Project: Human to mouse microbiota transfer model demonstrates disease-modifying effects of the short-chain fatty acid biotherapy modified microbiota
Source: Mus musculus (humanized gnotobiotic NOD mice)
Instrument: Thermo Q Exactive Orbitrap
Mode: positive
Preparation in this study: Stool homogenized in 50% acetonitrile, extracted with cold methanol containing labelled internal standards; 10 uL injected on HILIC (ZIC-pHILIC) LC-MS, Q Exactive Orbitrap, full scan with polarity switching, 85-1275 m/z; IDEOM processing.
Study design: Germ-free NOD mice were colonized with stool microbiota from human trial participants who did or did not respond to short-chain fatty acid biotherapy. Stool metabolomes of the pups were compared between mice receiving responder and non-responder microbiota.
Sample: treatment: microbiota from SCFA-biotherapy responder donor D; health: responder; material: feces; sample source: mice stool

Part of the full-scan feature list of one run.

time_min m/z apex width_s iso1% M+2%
14.26 394.2099 1.6e6 17 - -
14.27 315.0807 1.3e6 13 - -
14.27 389.1672 1.3e6 28 - -
14.27 448.1932 1.2e6 16 - -
14.29 386.1932 1.1e6 21 - -
14.30 271.1290 3.3e6 21 - -
14.30 273.1085 2.2e6 30 - -
14.30 295.1141 1.3e6 22 - -
14.30 426.1992 1.3e6 17 - -
14.32 174.0879 3.9e6 19 - -
14.32 492.1842 2.7e6 15 - -
14.32 278.1506 2.1e6 22 - -
14.32 285.1575 1.5e6 24 - -
14.32 401.1676 1.2e6 20 - -
14.34 311.1604 3.0e6 17 - -
14.34 379.1830 2.6e6 14 - -
14.34 302.1706 2.3e6 24 - -
14.35 220.0821 3.2e6 26 - -
14.35 348.1447 3.2e6 21 - -
14.35 266.1239 2.6e6 58 - -
14.35 403.1342 1.5e6 19 - -
14.35 88.0394 1.4e6 17 - -
14.35 240.1083 1.2e6 19 - -
14.37 233.1137 4.4e6 23 - -
14.37 228.0509 3.9e6 22 15 -
14.37 384.2130 3.3e6 25 24 -
14.37 321.1295 2.6e6 24 - -
14.37 333.1652 1.3e6 20 - -
14.37 363.1895 1.1e6 10 - -
14.38 264.0718 4.1e6 20 15 -
14.38 287.1721 1.4e6 20 - -
14.38 430.1846 1.1e6 28 - -
14.38 205.1189 1.1e6 14 - -
14.40 198.0439 2.2e6 19 - -
14.40 365.1823 1.8e6 15 - -
14.41 332.1615 2.5e6 16 - -
14.41 184.0722 1.4e6 18 - -
14.41 259.0814 1.2e6 17 - -
14.43 172.0609 5.5e6 18 9 -
14.43 329.1711 3.0e6 17 28 -
14.43 279.1557 3.0e6 16 - -
14.44 352.1873 1.9e6 15 - -
14.46 218.0664 1.5e6 26 - -
14.46 466.2307 1.3e6 16 - -
14.47 164.0922 2.6e6 24 - -
14.47 300.1306 2.0e6 26 - -
14.47 472.1589 1.2e6 14 - -
14.47 255.0975 1.1e6 18 - -
14.47 309.1299 1.1e6 10 - -
14.49 249.1450 3.5e6 15 - -
14.49 236.1862 3.1e6 23 - -
14.49 161.0924 2.6e6 15 - -
14.49 218.1335 1.2e6 15 - -
14.50 324.1559 1.7e6 12 - -
14.52 144.0658 1.6e6 24 - -
14.52 178.0592 1.4e6 16 - -
14.52 361.1730 1.3e6 41 - -
14.52 406.1937 1.2e6 18 - -
14.53 110.0714 5.6e6 16 - -
14.53 228.0982 2.7e6 14 - -
14.53 453.2081 1.1e6 26 - -
14.55 125.0762 3.2e6 17 - -
14.55 421.1455 1.8e6 16 - -
14.55 196.0821 1.7e6 29 - -
14.56 253.1193 3.5e6 14 27 -
14.56 165.0884 1.8e6 17 - -
14.56 293.1711 1.3e6 22 - -
14.56 157.0742 1.2e6 17 - -
14.56 266.0964 1.2e6 17 - -
14.58 427.1826 1.6e6 22 - -
14.58 220.1186 1.5e6 38 - -
14.59 178.1079 2.4e6 17 - -
14.59 244.0932 1.6e6 21 - -
14.59 355.1860 1.4e6 17 - -
14.61 252.1083 5.4e6 46 - -
14.61 333.1783 1.4e6 16 - -
14.61 364.1879 1.1e6 28 - -
14.62 204.0566 2.2e6 19 - -
14.62 303.1192 1.8e6 23 - -
14.62 448.1954 1.5e6 18 - -
14.64 203.1032 4.8e6 17 - -
14.64 208.0723 3.3e6 29 - -
14.64 343.1982 2.3e6 15 - -
14.64 431.1656 1.5e6 14 - -
14.65 292.1392 1.5e6 17 - -
14.65 166.0865 1.4e6 17 - -
14.65 383.1165 1.1e6 20 - -
14.67 202.0716 2.6e6 42 - -
14.67 359.1929 1.5e6 17 - -
14.68 204.0984 5.6e6 20 11 -
14.70 257.1136 2.2e6 14 - -
14.70 216.0983 1.7e6 32 - -
14.70 211.1080 1.6e6 17 - -
14.70 194.1029 1.4e6 15 - -
14.70 385.1241 1.1e6 17 - -
14.71 241.1297 1.8e6 17 - -
14.73 278.1237 5.2e6 15 - -
14.73 317.1472 2.0e6 15 - -
14.73 148.0729 1.8e6 5 - -
14.73 373.1608 1.3e6 13 - -
14.75 396.1885 1.8e6 18 - -
14.76 218.1139 1.7e6 27 - -
14.78 94.0621 2.8e6 11 - -
14.78 412.1824 1.1e6 14 - -
14.79 230.1226 2.5e6 15 - -
14.79 448.2043 1.4e6 15 - -
14.81 176.0751 2.9e6 18 - -
14.81 529.2626 1.7e6 17 - -
14.81 270.1190 1.5e6 15 - -
14.81 282.1565 1.4e6 15 - -
14.81 400.2173 1.4e6 8 - -
14.81 215.1142 1.2e6 13 - -
14.81 228.1082 1.1e6 16 - -
14.82 256.0818 3.5e6 48 - -
14.82 298.1763 2.5e6 36 - -
14.82 274.1600 2.1e6 30 - -
14.82 91.0584 1.5e6 16 - -
14.84 259.1404 5.0e6 15 12 -
14.84 314.1350 2.4e6 15 - -
14.84 315.1540 2.4e6 18 - -
14.84 324.1556 1.5e6 15 - -
14.84 148.0125 1.1e6 15 - -
14.84 258.1450 1.1e6 17 - -
14.85 148.0484 3.2e6 17 - -
14.85 148.0375 2.2e6 7 - -
14.85 586.2828 2.0e6 19 - -
14.85 337.1604 1.8e6 19 - -
14.85 367.2228 1.7e6 15 - -
14.85 362.1682 1.1e6 13 - -
14.87 247.0928 4.5e6 15 - -
14.87 206.1028 4.4e6 17 - -
14.87 267.0980 3.8e6 17 - -
14.87 149.0580 2.3e6 15 - -
14.87 256.1180 1.4e6 23 - -
14.87 351.1763 1.4e6 29 - -
14.87 349.1361 1.3e6 15 - -
14.87 187.0719 1.2e6 17 - -
14.88 154.0746 4.0e6 15 - -
14.88 274.1401 3.4e6 27 - -
14.88 292.0856 2.0e6 16 - -
14.88 236.0769 1.4e6 36 - -
14.88 455.1176 1.2e6 10 - -
14.90 176.0558 4.4e6 24 - -
14.90 287.1362 3.3e6 14 - -
14.90 158.0451 1.8e6 18 - -
14.90 327.1549 1.4e6 27 - -
14.91 226.0827 4.1e6 18 - -
14.91 148.0412 3.2e6 12 - -
14.91 170.0427 3.1e6 16 - -
14.91 316.1873 2.1e6 21 - -
14.91 280.1397 2.0e6 34 - -
14.91 410.1658 1.9e6 32 - -
14.93 148.1068 1.2e6 15 - -
14.94 112.0506 4.9e6 14 - -
14.94 148.0713 2.2e6 15 - -
14.94 330.0466 1.6e6 10 - -
14.94 230.0961 1.3e6 17 - -
14.94 307.1219 1.2e6 17 - -
14.94 176.1036 1.2e6 18 - -
14.94 147.0888 1.2e6 7 - -
14.96 301.1388 2.8e6 20 - -
14.96 132.1021 1.2e6 16 - -
14.97 310.1137 4.6e6 21 15 -
14.97 358.2092 1.2e6 15 - -
14.97 201.0875 1.2e6 17 - -
14.97 304.1872 1.1e6 10 - -
14.97 173.0926 1.1e6 18 - -
14.99 160.1084 3.7e6 13 - -
14.99 434.2153 1.4e6 24 - -
14.99 432.2463 1.2e6 28 - -
14.99 375.1884 1.2e6 22 - -
15.00 175.1081 5.5e6 15 11 -
15.00 136.0640 2.7e6 14 - -
15.00 343.1983 1.4e6 14 - -
15.02 349.1729 1.6e6 12 - -
15.02 466.2299 1.4e6 19 - -
15.02 369.2136 1.4e6 11 - -
15.02 341.1707 1.3e6 17 - -
15.03 282.1081 3.1e6 22 - -
15.03 346.1352 2.8e6 15 - -
15.03 240.1347 2.5e6 18 - -
15.03 283.1289 1.8e6 17 - -
15.03 319.1630 1.7e6 15 - -
15.03 268.1031 1.4e6 22 - -
15.03 447.1729 1.2e6 29 - -
15.03 264.0484 1.1e6 15 - -
15.05 206.0454 3.8e6 14 - -
15.05 288.1195 2.0e6 20 - -
15.05 142.0502 1.5e6 23 - -
15.05 351.0902 1.2e6 12 - -
15.06 169.0588 2.8e6 13 - -
15.06 249.1084 2.1e6 27 - -
15.08 285.1201 5.7e6 16 14 -
15.08 120.0657 4.6e6 23 - -
15.08 332.1821 2.2e6 16 - -
15.08 285.1440 2.0e6 16 - -
15.08 373.1732 1.8e6 26 - -
15.08 360.1884 1.6e6 14 - -
15.08 315.1666 1.5e6 11 - -
15.08 293.1347 1.4e6 29 - -
15.09 245.1136 4.6e6 28 - -
15.09 236.1244 2.0e6 16 - -
15.09 228.0510 2.0e6 16 - -
15.09 398.2042 1.9e6 18 - -
15.09 272.1721 1.4e6 17 - -
15.11 101.0598 4.6e6 5 - -
15.11 264.1082 2.9e6 14 11 -
15.12 343.1718 1.1e6 27 - -
15.14 416.2150 2.9e6 46 - -
15.14 272.1342 2.4e6 13 - -
15.14 238.0926 1.1e6 21 - -
15.14 390.1632 1.1e6 12 - -
15.16 312.0830 5.5e6 16 - -
15.16 243.1093 4.0e6 12 - -
15.16 296.1609 1.9e6 28 - -
15.16 358.1012 1.8e6 18 - -
15.16 241.0822 1.6e6 20 - -
15.16 231.1091 1.2e6 18 - -
15.16 432.2091 1.1e6 13 - -
15.16 330.1398 1.1e6 47 - -
15.17 342.1254 2.7e6 16 - -
15.17 359.1575 2.3e6 16 - -
15.19 354.2026 3.0e6 15 22 -
15.19 244.2022 1.1e6 26 - -
15.20 376.1841 3.1e6 19 19 -
15.20 318.1299 2.9e6 45 - -
15.20 384.1504 1.5e6 37 - -
15.20 333.1655 1.4e6 16 - -
15.22 334.1603 3.2e6 35 - -
15.22 311.1603 1.5e6 18 - -
15.23 371.2293 1.9e6 15 - -
15.23 254.1503 1.5e6 20 - -
15.23 313.1393 1.1e6 36 - -
15.26 174.0877 3.6e6 27 - -
15.26 173.0214 2.5e6 13 - -
15.26 275.1360 1.9e6 23 - -
15.28 118.1012 3.1e6 4 - -
15.28 291.1551 2.7e6 32 - -
15.28 116.0344 2.1e6 14 - -
15.28 88.0394 1.2e6 15 - -
15.29 139.0556 1.5e6 14 - -
15.29 127.0392 1.2e6 38 - -
15.31 102.0632 3.7e6 15 - -
15.31 336.0483 1.5e6 12 - -
15.32 118.0775 5.1e6 13 - -
15.32 118.0934 4.6e6 13 - -
15.32 118.0721 4.4e6 6 - -
15.32 315.1788 1.6e6 16 - -
15.32 132.0770 1.3e6 15 - -
15.32 570.4235 1.3e6 13 - -
15.32 488.1997 1.2e6 13 - -
15.34 232.0457 2.3e6 15 - -
15.34 101.0791 1.9e6 17 - -
15.34 386.2040 1.6e6 9 - -
15.34 501.2297 1.5e6 13 - -
15.34 432.1720 1.4e6 61 - -
15.35 118.1199 1.9e6 15 - -
15.35 298.1500 1.2e6 15 - -
15.37 329.1719 4.5e6 22 19 -
15.37 120.0904 2.9e6 13 - -
15.37 130.1593 1.7e6 45 - -
15.38 266.0875 5.6e6 17 13 -
15.38 331.1484 1.1e6 18 - -
15.40 219.0979 4.1e6 19 - -
15.40 119.0837 2.4e6 15 - -
15.40 289.1515 2.1e6 15 - -
15.40 277.1398 1.6e6 22 - -
15.40 295.1140 1.1e6 11 - -
15.41 248.0591 2.4e6 18 - -
15.41 118.0679 1.9e6 5 - -
15.41 202.0828 1.4e6 10 - -
15.43 203.1144 5.8e6 15 - -
15.43 118.0751 3.2e6 6 - -
15.43 287.1365 2.1e6 16 - -
15.43 145.0498 1.8e6 28 - -
15.43 226.0384 1.6e6 14 - -
15.43 309.1659 1.4e6 15 - -
15.44 345.1644 3.4e6 15 - -
15.44 273.1199 1.4e6 12 - -
15.44 373.1604 1.3e6 9 - -
15.46 163.0605 4.1e6 25 - -
15.46 327.1549 1.4e6 25 - -
15.47 206.0665 3.5e6 16 - -
15.47 310.1768 2.6e6 21 17 -
15.47 212.1217 2.1e6 15 27 -
15.47 326.1713 1.4e6 16 - -
15.49 148.0041 4.6e6 16 - -
15.49 251.0370 3.9e6 11 - -
15.49 143.0488 3.3e6 15 - -
15.49 260.0540 2.0e6 13 - -
15.49 118.0980 1.9e6 5 - -
15.49 447.2094 1.4e6 16 - -
15.50 415.1466 4.1e6 12 - -
15.50 163.9782 2.9e6 15 - -
15.50 147.0848 2.7e6 19 - -
15.50 322.1330 2.4e6 13 - -
15.50 332.1579 1.7e6 11 - -
15.50 254.0695 1.4e6 17 - -
15.50 162.0876 1.2e6 14 - -
15.50 329.1929 1.1e6 9 - -
15.52 302.0992 3.8e6 19 - -
15.52 403.1347 3.6e6 21 21 -
15.52 254.0192 1.5e6 14 - -
15.52 227.1143 1.4e6 16 - -
15.53 245.1498 1.2e6 12 - -
15.53 233.1135 1.1e6 16 - -
15.55 205.1188 1.9e6 18 - -
15.55 406.2191 1.7e6 12 - -
15.55 342.1401 1.2e6 35 - -
15.55 458.2258 1.2e6 11 - -
15.55 287.1233 1.1e6 15 - -
15.57 252.1083 2.1e6 22 - -
15.57 263.1241 1.2e6 24 - -
15.58 128.0708 3.0e6 30 - -
15.58 285.1446 2.2e6 13 - -
15.58 274.0917 1.4e6 15 - -
15.58 129.0549 1.4e6 19 - -
15.58 316.1259 1.3e6 15 - -
15.60 318.1662 1.5e6 13 - -
15.60 224.0670 1.1e6 14 - -
15.61 283.1408 1.9e6 13 - -
15.61 452.2148 1.4e6 15 - -
15.63 330.2028 4.2e6 15 21 -
15.63 323.1455 4.1e6 35 - -
15.63 288.1193 2.9e6 15 14 -
15.63 184.0280 2.3e6 12 - -
15.63 316.1872 1.4e6 22 - -
15.63 491.2484 1.2e6 126 - -
15.63 359.0857 1.1e6 31 - -
15.63 299.1604 1.1e6 18 - -
15.64 319.1625 2.7e6 16 - -
15.64 386.6595 1.8e6 26 - -
15.66 305.1339 1.1e6 21 - -
15.66 198.0403 1.1e6 14 - -
15.67 150.0764 4.5e6 15 - -
15.67 269.1864 2.8e6 41 - -
15.67 231.0981 2.2e6 13 - -
15.67 262.1039 1.7e6 27 - -
15.67 345.1787 1.1e6 9 - -
15.69 241.1188 1.4e6 20 - -
15.69 365.1062 1.3e6 46 - -
15.69 264.6191 1.3e6 15 - -
15.69 331.1636 1.2e6 15 - -
15.70 445.1933 2.5e6 29 44 -
15.70 324.1295 2.3e6 22 - -
15.70 187.0719 1.5e6 16 - -
15.72 262.1404 4.1e6 14 19 -
15.72 348.0708 3.5e6 16 - -
15.72 246.1089 2.1e6 18 - -
15.72 195.0294 1.8e6 15 - -
15.72 235.0929 1.2e6 24 - -
15.73 360.1764 2.5e6 18 30 -
15.73 278.0873 1.8e6 14 - -
15.73 290.0876 1.1e6 22 - -
15.73 406.1462 1.1e6 16 - -
15.75 296.0982 5.6e6 19 15 -
15.75 300.0961 1.4e6 9 - -
15.78 398.1332 2.5e6 16 - -
15.78 342.1662 1.8e6 25 - -
15.78 117.0548 1.5e6 14 - -
15.79 244.1661 2.1e6 52 - -
15.81 168.0788 3.3e6 59 - -
15.82 389.1181 1.8e6 16 18 -
15.84 296.1612 1.9e6 16 - -
15.84 293.0903 1.3e6 109 - -
15.85 317.1459 1.5e6 21 - -
15.85 242.1253 1.4e6 17 - -
15.87 371.1816 5.5e6 17 33 -
15.87 367.1142 2.3e6 17 26 -
15.88 311.1608 5.0e6 15 - -
15.88 321.0662 2.4e6 14 33 -
15.88 324.1923 2.1e6 15 20 -
15.88 198.0857 1.9e6 14 - -
15.88 233.1249 1.4e6 14 - -
15.88 400.1486 1.2e6 19 - -
15.88 614.3020 1.1e6 33 47 -
15.90 641.1255 1.8e6 16 28 -
15.90 330.1187 1.3e6 17 - -
15.90 305.1473 1.3e6 18 - -
15.90 429.2465 1.2e6 18 - -
15.90 303.1186 1.1e6 19 - -
15.92 127.0687 3.5e6 14 - -
15.92 209.1403 2.0e6 14 - -
15.92 359.1207 1.4e6 16 - -
15.93 246.1566 4.8e6 24 9 -
15.93 298.1039 2.7e6 26 18 -
15.93 370.1734 2.2e6 16 - -
15.95 225.1239 1.1e6 18 - -
15.96 392.1305 2.1e6 18 - -
15.96 114.1028 1.1e6 14 - -
15.98 266.1869 1.9e6 23 16 -
15.98 278.1868 1.5e6 26 - -
15.98 267.1348 1.1e6 18 - -
15.99 332.1568 3.1e6 14 16 -
15.99 358.2105 1.8e6 12 - -
15.99 472.2088 1.1e6 38 - -
16.01 492.1941 1.2e6 85 - -
16.02 261.1563 2.5e6 14 - -
16.02 260.1360 2.2e6 15 - -
16.04 289.1514 2.1e6 15 - -
